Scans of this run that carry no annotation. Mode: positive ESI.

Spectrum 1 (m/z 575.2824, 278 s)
575.2815	999
89.0599	400
133.0850	253
188.1008	201
545.3273	145
175.0949	106
62.9792	102
546.3646	101
455.3350	76
537.1197	71
355.0692	65
177.1103	49
221.1343	47
481.1630	19

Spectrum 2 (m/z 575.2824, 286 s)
575.2809	999
133.0856	289
341.2925	160
104.1054	128
177.1113	104
134.0880	101
283.2162	77
178.1145	67
543.2725	49
89.0593	42
533.3253	37
213.1081	37
503.3109	24
397.2342	15

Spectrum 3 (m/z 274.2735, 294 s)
274.2762	999
72.0541	392
230.8835	373
258.8380	307
212.2358	257
85.0998	234
88.0766	163
220.8979	151
165.1293	111
200.9039	35

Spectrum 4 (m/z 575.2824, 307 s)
575.2830	999
71.0843	120
257.2425	96
83.0865	86
133.0841	81
89.0563	70
99.1179	69
103.0738	63
177.1103	59
184.0725	44
364.7582	41
332.9243	38
176.0375	35
351.2080	31
301.2759	31
496.3235	29
309.1878	29
468.2549	28

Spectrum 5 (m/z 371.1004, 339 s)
73.0463	999
250.9677	501
267.9946	310
248.9866	263
343.0833	235
240.2294	219
58.0228	212
266.9978	206
265.0144	195
75.0441	153
88.0723	149
149.0443	148
197.1298	145
107.0479	123
286.1931	98
159.1122	95
266.0211	86
74.0499	85

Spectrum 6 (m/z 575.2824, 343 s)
575.2792	999
364.7838	147
97.0997	124
133.0843	118
85.0623	112
83.0841	109
219.1193	93
186.0811	86
102.0659	71
159.0850	69
142.9373	65
257.2469	65
405.2627	62
456.3312	40
432.9510	32
560.2025	25
307.2594	22
377.1931	12

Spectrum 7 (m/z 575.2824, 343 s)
142.9365	999
59.0480	761
95.0839	716
89.0596	570
73.0464	494
189.0465	477
456.3386	427
52.9988	421
57.0712	289
151.0554	265
73.0633	240
131.0079	221
407.2672	115
191.1658	61
428.3008	48

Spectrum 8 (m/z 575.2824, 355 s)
575.2845	999
89.0575	317
455.3309	246
223.0947	232
55.0526	229
133.0848	205
71.0848	181
221.0695	157
339.2464	156
383.2697	153
191.1754	136
184.0733	130
341.7145	117
198.9646	117
123.0652	111
459.4019	110
246.1839	108
522.1368	100

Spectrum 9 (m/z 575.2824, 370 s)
575.2806	999
133.0854	381
184.0714	282
89.0594	212
267.1716	186
493.8311	150
143.0660	138
191.1263	127
502.0726	126
177.1061	113
359.1661	113
71.0845	82
408.0845	82
386.2276	80
435.3411	64
443.6530	63
450.4101	58
73.0481	47

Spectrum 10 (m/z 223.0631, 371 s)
77.0398	999
75.0253	836
180.0815	771
133.9215	631
55.0557	503
134.0166	487
181.0877	376
103.0021	321
82.0753	321
132.0036	319
164.0597	206
133.0051	136
194.1000	55

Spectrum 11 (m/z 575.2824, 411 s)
95.0873	999
81.0717	908
87.0418	842
103.0377	835
142.9385	802
129.0390	739
121.0635	684
61.0284	633
243.1228	617
384.3666	567
122.0660	498
240.1732	487
118.0727	460
326.3698	381
295.3126	340
282.2208	328
234.9310	319
226.1352	306

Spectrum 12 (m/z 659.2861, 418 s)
184.0732	999
70.0301	963
221.0725	945
90.0627	884
99.0447	791
391.1574	740
213.1236	424
237.9662	398
57.0715	286
73.0314	241
427.0779	188
71.0486	171
125.0003	157
176.1447	133
168.0777	97
147.0209	70

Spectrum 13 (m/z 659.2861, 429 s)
659.2873	999
311.2951	218
239.0717	195
73.0277	174
216.0285	147
56.0575	133
392.1666	125
277.1529	121
184.0729	118
198.1368	108
495.2662	105
85.0998	97
129.1369	93
89.0582	82
391.1626	81
73.0630	81
223.0681	47
103.9609	46

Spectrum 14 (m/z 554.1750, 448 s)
355.0695	999
223.0623	593
371.1003	511
356.0684	463
357.0667	301
372.0993	256
281.0511	238
177.1111	135
266.9979	124
297.0811	121
373.0974	118
224.0635	103
341.0194	97
282.0526	88
73.0468	75
89.0599	74
207.0307	71
429.0889	54

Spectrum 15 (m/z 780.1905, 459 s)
357.0474	999
400.9831	620
283.0295	606
431.0658	580
221.0850	572
297.0852	458
415.0360	448
505.0906	426
432.0706	420
224.0636	398
359.0488	394
341.0152	379
149.0430	367
223.0622	346
147.0629	345
416.0335	335
490.0542	330
489.0529	308

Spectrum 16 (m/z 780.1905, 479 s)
371.0997	999
357.0437	728
489.0527	573
417.0406	489
358.0479	436
446.1207	414
507.0924	410
506.0922	336
144.0781	330
89.0598	329
341.0190	305
431.0665	283
504.1083	260
374.2372	226
415.0449	225
372.1025	217
223.0616	217
445.1222	215

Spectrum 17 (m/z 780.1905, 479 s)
416.0298	999
341.0143	953
147.0632	892
266.9925	792
205.0905	736
326.9615	730
113.0587	667
149.0452	566
342.0212	552
402.9898	543
281.0509	480
490.0545	465
418.0351	409
224.0605	396
343.0128	395
406.2224	386
146.9789	378
99.0440	355

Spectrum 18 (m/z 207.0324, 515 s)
73.0464	999
118.9976	677
162.9708	500
190.9989	426
133.0119	409
191.9986	391
75.0261	382
132.0063	364
175.9775	272
160.9541	257
58.0242	224
71.0298	199
74.0454	198
117.0174	195
115.0025	193
55.0552	182
75.0422	170
122.0113	159

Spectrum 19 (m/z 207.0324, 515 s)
75.0257	999
115.0029	457
61.0106	370
62.0101	364
59.0328	342
60.0291	320
160.9539	296
104.9802	288
73.0456	254
74.0176	240
69.0464	236
132.0015	206
88.9492	196
119.9977	194
118.9879	181
131.0325	174
134.0107	155
73.9634	153

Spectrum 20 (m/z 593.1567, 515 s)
355.0690	999
356.0704	474
357.0667	379
266.9965	218
221.0847	218
73.0462	144
222.0827	102
416.0345	98
300.1913	92
89.0594	81
281.0498	80
358.0627	80
294.1725	73
401.9795	69
327.3364	68
267.9977	67
282.0541	66
417.0211	64

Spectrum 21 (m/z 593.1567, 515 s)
73.0465	999
250.9653	141
265.0191	103
57.0692	76
266.9969	66
242.1873	63
228.1728	50
74.0452	49
147.0634	48
252.9580	46

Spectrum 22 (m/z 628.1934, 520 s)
355.0693	999
371.0994	818
223.0621	597
372.1031	387
356.0698	332
357.0669	232
281.0496	206
373.1005	194
429.0906	172
431.0870	165
445.1176	135
224.0630	123
446.1212	111
341.0179	110
297.0848	93
374.0994	82
133.0856	75
447.1210	72

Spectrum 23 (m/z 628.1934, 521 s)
73.0467	999
267.0009	521
207.0306	342
281.0507	308
223.0629	219
355.0681	181
341.0196	159
267.9982	152
89.0597	141
208.0324	140
75.0430	123
357.0668	111
224.0632	91
282.0546	90
225.0606	87
209.0287	86
149.0448	72
356.0713	65

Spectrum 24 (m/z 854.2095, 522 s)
431.0671	999
297.0851	467
415.0387	430
371.1017	400
355.0696	396
507.0826	353
416.0335	330
432.0686	311
356.0648	303
357.0537	261
417.0283	259
223.0625	206
221.0827	203
429.0925	198
563.0674	196
506.0854	192
505.0866	190
373.0975	187

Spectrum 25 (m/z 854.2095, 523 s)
73.0464	999
266.9980	429
326.9668	170
207.0326	142
400.9835	129
341.0164	106
327.9671	97
147.0647	97
208.0304	95
281.0475	90
74.0481	90
223.0629	88
343.0122	83
342.0166	82
268.0035	56
461.9546	50
401.9851	47

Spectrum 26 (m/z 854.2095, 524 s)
371.0998	999
416.0347	507
415.0342	501
431.0660	470
372.1009	361
445.1149	338
356.0701	291
432.0708	282
580.1014	279
357.0445	261
223.0628	248
563.0704	243
506.0843	240
564.0787	208
417.0333	205
430.0878	199
446.1156	191
489.0551	186

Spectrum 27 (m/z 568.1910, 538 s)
355.0692	999
281.0500	891
237.0783	660
371.1026	489
415.0354	349
282.0513	342
223.0635	335
372.0993	289
341.0150	272
224.0636	237
357.0678	230
356.0709	210
373.0999	186
371.2253	176
297.0810	172
238.0771	167
147.0630	147
239.0759	144

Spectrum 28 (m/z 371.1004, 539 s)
73.0463	999
248.9874	228
190.9992	180
55.0529	167
178.9631	130
250.9676	127
58.0233	104
252.9746	100
57.0697	75
176.9830	72
265.0219	67
251.9839	62
205.0129	58
208.0338	55
207.0329	53
268.9763	52
74.0470	50
126.1260	48

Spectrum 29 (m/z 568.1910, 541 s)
281.0508	999
355.0687	821
237.0797	808
371.1000	607
356.0704	534
238.0816	421
372.0996	386
341.0180	376
223.0633	276
416.0324	256
147.0648	239
282.0514	222
283.0513	218
371.2243	210
221.0839	191
133.0840	186
163.0602	176
373.1069	167

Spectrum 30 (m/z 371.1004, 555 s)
266.9989	999
73.0475	921
281.0491	423
74.0455	309
267.9976	306
111.0425	292
229.0711	278
282.0517	278
101.0573	241
357.0687	198
150.0449	125
269.9748	123
57.0703	97
283.1655	87
299.9633	78
328.1300	74
341.0040	68
268.9966	66

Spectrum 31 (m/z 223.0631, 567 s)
160.9516	999
192.9975	703
73.0457	628
192.0009	512
191.0009	433
92.0463	420
147.0290	401
163.9692	321
175.9779	300
147.0665	215
116.0072	202
167.0911	197
117.0189	175
135.0122	165
177.9819	158
74.0492	153
75.0249	127
118.9948	113

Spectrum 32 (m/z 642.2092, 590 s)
355.0692	999
371.1010	660
237.0778	521
372.1021	503
429.0862	405
281.0496	360
297.0834	346
357.0641	328
356.0691	280
223.0645	242
341.0152	193
445.1177	169
430.0875	160
73.0466	152
89.0586	113
238.0772	112
369.2280	102
177.1104	97

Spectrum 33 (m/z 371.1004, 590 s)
73.0465	999
178.9653	167
207.9905	130
74.0467	121
75.0496	114
216.1706	104
133.0119	97
223.9350	91
206.1832	86
252.9626	57
165.0667	46
192.9755	44

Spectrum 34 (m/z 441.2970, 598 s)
73.0467	999
184.1254	720
71.0839	674
86.0947	611
325.1835	508
324.9857	446
207.0293	409
120.0887	251
147.0632	228
277.8073	220
278.8099	192
293.8022	187
215.0851	155
277.8227	121
279.8175	59

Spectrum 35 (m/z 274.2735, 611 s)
274.2716	999
57.0681	956
212.2347	510
256.2670	263

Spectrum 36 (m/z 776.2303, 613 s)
371.0990	999
355.0704	833
356.0727	656
429.0848	654
445.1195	538
431.0858	423
373.0951	345
557.3542	333
447.1138	301
281.0528	282
357.0630	257
299.0576	256
372.1031	210
505.1024	185
504.1107	173
446.1236	168
342.0126	168
543.3640	167

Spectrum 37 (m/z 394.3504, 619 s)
89.0619	999
151.0950	461
335.2195	336
134.0879	317
139.0759	280
195.1217	241
364.2736	178
352.3943	138
301.1421	104

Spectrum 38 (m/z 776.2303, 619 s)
281.0491	999
341.0147	943
266.9971	906
74.0497	436
355.0692	374
73.0485	336
356.0692	316
478.3257	294
221.0789	248
147.0634	214
223.0583	209
283.2617	203
282.0462	200
268.9959	184
417.0336	179
343.0151	155
342.0138	146
342.2079	141

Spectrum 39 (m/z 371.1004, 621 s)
73.0464	999
74.0452	299
117.0724	260
269.1534	260
286.1522	237
134.0981	150
207.9945	138
160.1087	124
251.9682	70
250.9653	41

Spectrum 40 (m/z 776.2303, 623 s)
341.0149	999
281.0543	482
73.0466	475
446.1186	375
282.0489	305
207.0327	270
266.9987	251
327.2229	236
95.0868	222
133.0847	212
195.1751	172
395.1287	159
355.0666	145
415.0424	142
731.5148	130
515.3741	116
224.0626	114
225.0961	107

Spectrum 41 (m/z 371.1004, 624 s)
73.0468	999
167.1152	315
73.0281	260
74.0488	215
224.9343	159
207.0332	150
205.0182	114
134.9922	87

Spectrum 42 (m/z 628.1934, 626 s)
298.0817	999
355.0693	798
223.0582	602
430.0890	545
373.1029	544
357.0723	532
149.0422	507
73.0459	493
371.1017	429
89.0595	375
266.9972	348
429.0842	300
415.2495	247
281.0494	244
356.0714	228
179.1138	195
384.3001	160
177.1222	145

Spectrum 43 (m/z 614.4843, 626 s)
133.0849	999
177.1108	554
267.1745	298
353.2705	292
85.1011	242
373.2248	181
509.4192	157
221.1367	154
242.2444	122
297.2754	120
331.2294	112
371.2306	103

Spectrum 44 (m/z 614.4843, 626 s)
89.0597	999
283.0511	428
69.0680	365
429.3289	333
395.3484	272
109.1026	51

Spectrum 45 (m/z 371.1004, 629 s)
73.0461	999
192.9958	149
206.9930	143
73.0691	137
218.0973	115
251.9737	97
276.2049	69
248.9874	53

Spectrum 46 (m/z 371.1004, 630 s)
73.0466	999
251.9684	147
74.0462	143
192.9798	94
205.0178	93
75.0240	76
178.8439	68
207.0374	56
191.0025	53

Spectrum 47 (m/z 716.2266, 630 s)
73.0463	999
237.0779	335
147.0647	304
281.0527	271
343.0086	253
355.0722	218
282.0482	190
223.0614	179
341.0161	175
149.0658	160
243.1589	150
342.0173	129
356.0723	98
90.0659	97
427.3140	58
533.3173	57
357.0620	53
253.1898	51

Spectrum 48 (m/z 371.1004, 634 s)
73.0465	999
207.0248	253
74.0456	252
133.0161	211
115.0003	123
249.9859	74
222.9341	72
178.9650	67
107.9738	66
58.0231	48

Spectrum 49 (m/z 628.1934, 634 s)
355.0689	999
223.0613	613
133.0849	485
341.0154	464
372.1024	415
225.1616	377
371.1036	331
203.1125	331
281.0490	263
295.2639	229
266.9969	225
613.4559	219
445.1046	205
177.1103	187
482.3877	141
446.1168	118
468.4092	99
357.0673	83

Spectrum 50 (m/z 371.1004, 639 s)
73.0459	999
73.0267	362
83.0838	309
149.0458	237
281.0493	195
147.0627	80
250.9654	80
222.9375	66
149.0628	54

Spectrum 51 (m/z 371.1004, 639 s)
73.0465	999
250.9656	386
192.9985	301
69.0717	192
205.0163	169
178.9606	74

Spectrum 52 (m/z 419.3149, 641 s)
149.0231	999
57.0709	466
71.0852	338
150.0278	325
350.1855	75

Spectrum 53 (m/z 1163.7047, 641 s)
1163.7045	999
951.7266	293
477.9451	85

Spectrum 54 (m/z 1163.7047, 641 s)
1163.6962	999
79.0380	356
1117.7037	144
908.4890	85
717.6017	67
411.1924	49

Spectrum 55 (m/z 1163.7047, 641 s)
1163.7050	999
483.2167	578
777.4741	391
57.0702	361
73.0661	347
704.4651	343
304.8946	302
1117.7051	252
1073.7072	248
175.1135	187
933.6780	184
1028.7125	178
364.2170	170
687.4897	140
703.4739	134
773.4778	121
983.7084	103
277.2114	103

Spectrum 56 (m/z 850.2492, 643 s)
371.1016	999
356.0705	735
355.0710	558
445.1176	334
373.0998	321
299.0783	298
281.0526	278
223.0633	274
446.1201	262
447.1094	245
357.0660	197
415.0352	123
504.1157	113
430.0828	109
372.1065	103
224.0655	92
505.1093	85
429.0854	70

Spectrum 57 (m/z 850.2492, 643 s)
355.0679	999
73.0470	654
341.0169	504
281.0496	460
343.0180	448
357.0682	427
356.0675	357
266.9993	291
147.0655	267
223.0612	258
282.0522	246
371.1031	180
250.1109	152
372.1023	118
268.9971	112
229.0811	108
430.0899	98
342.0189	90

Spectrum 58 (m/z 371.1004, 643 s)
73.0462	999
106.9493	280
250.9654	249
268.0053	249
74.0499	183
192.9761	84
265.0157	74
251.0974	44

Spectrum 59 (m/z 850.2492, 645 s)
371.1004	999
355.0701	718
372.1014	464
445.1186	363
446.1209	259
281.0507	204
297.0818	203
356.0701	198
429.0897	183
373.1010	168
357.0677	123
223.0620	113
447.1180	108
503.1101	103
430.0893	89
504.1084	72
431.0847	70
298.0803	69

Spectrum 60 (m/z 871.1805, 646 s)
871.1808	999
681.3983	580
429.0874	371
126.0631	239
738.4460	170
669.4636	77
656.9084	24

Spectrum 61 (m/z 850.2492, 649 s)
355.0688	999
73.0469	619
341.0174	541
281.0491	390
356.0691	312
357.0681	199
223.0627	180
207.0304	174
282.0506	150
266.9969	136
371.1012	134
342.0189	118
147.0645	111
429.0886	102
224.0660	78
161.1175	70
149.0596	68
343.0117	62

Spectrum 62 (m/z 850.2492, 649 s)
73.0465	999
266.9998	484
207.0323	277
147.0655	237
281.0497	174
341.0162	170
223.0622	138
355.0679	129
283.0491	120
324.9839	105
205.0157	100
221.0842	91
325.1069	82
267.9998	71
64.9764	64
342.0142	58
224.0732	57
111.0780	49

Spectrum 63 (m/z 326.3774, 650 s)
326.3775	999
89.0608	594
173.0781	440
89.0887	37

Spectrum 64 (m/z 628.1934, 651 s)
371.0993	999
355.0639	859
356.0711	611
73.0639	479
372.1031	475
429.0839	344
342.0145	310
133.0826	219
373.1079	161
357.0936	155
297.0846	143
357.0608	107
283.1764	106
299.0806	100
281.0540	91
415.2470	67
223.2332	52
610.4485	47

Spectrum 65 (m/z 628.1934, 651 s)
223.0612	999
73.0469	985
207.0444	700
355.0640	599
267.0052	595
281.0436	573
329.2069	558
267.9987	454
283.0446	356
472.9894	266
268.9994	243
610.5297	241
357.0674	234
486.3524	166
89.9404	125
57.0706	107

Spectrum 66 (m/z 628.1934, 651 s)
73.0459	999
294.9398	624
249.9866	471
266.9507	276
191.0009	215
283.0416	200
148.0682	196
75.0454	190
109.1027	179
200.1422	178
147.0629	176
284.0492	161
207.0314	131

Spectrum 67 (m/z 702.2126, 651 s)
371.0999	999
429.0864	813
223.0652	579
151.0981	543
356.0703	527
504.3114	269
269.1589	265
355.0683	257
447.1162	255
445.1197	251
372.0971	243
373.0969	219
356.7916	219
281.0488	217
668.5465	214
317.7035	202
430.0872	194
503.2968	191

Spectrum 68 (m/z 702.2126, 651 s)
73.0464	999
281.0512	261
67.0553	220
283.0470	176
291.9051	175
268.0034	165
341.0208	150
97.0644	143
355.0719	103
356.0659	90
357.0684	56
446.3275	44
268.9988	43

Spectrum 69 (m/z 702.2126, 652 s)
73.0468	999
266.9961	487
283.0457	343
268.0028	265
288.0231	199
466.3120	166
361.1049	146
281.0497	138
209.0281	98
344.0172	90
75.0428	87
133.0876	72
342.0199	71

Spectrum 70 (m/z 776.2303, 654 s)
371.1017	999
447.1148	751
355.0687	660
373.0969	578
372.1011	314
446.1257	305
448.1170	274
343.0187	248
297.0815	226
298.0802	210
282.0475	171
608.5565	161
281.0485	146
390.1032	143
519.1521	140
222.0875	138
373.0140	127
57.0715	115

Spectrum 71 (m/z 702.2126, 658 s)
73.0463	999
70.0634	409
55.0532	260
207.0294	239
344.0106	229
341.0150	226
74.0442	212
357.0757	210
281.0486	147
89.0594	143
177.1101	135
429.0838	86
224.0644	66
684.6519	66
149.0482	62
355.0621	45

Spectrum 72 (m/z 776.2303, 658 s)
281.0510	999
73.0466	883
266.9971	870
282.0458	661
355.0672	569
268.0009	505
342.0111	446
223.0655	409
341.0157	408
357.0725	342
100.1119	312
221.0814	288
284.0446	249
209.0290	232
268.9947	211
429.0910	203
430.0822	166
343.0154	89

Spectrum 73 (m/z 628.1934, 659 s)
356.0729	999
355.0677	837
446.1168	449
371.0993	414
373.0965	370
415.2524	203
330.7787	179
383.3132	142
97.0993	110
602.3370	95
341.0196	69
355.2441	62

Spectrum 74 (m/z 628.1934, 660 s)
73.0467	999
207.0331	384
281.0514	292
198.0783	259
150.0414	183
266.0244	175
177.1610	130
136.0603	125
74.0977	107
87.0441	105
529.4723	86
266.9962	80
267.9967	63

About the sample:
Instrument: 6545 Q-TOF LC/MS
Method: Agilent 6545 Q-TOF LC/MS
Run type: blank
Title: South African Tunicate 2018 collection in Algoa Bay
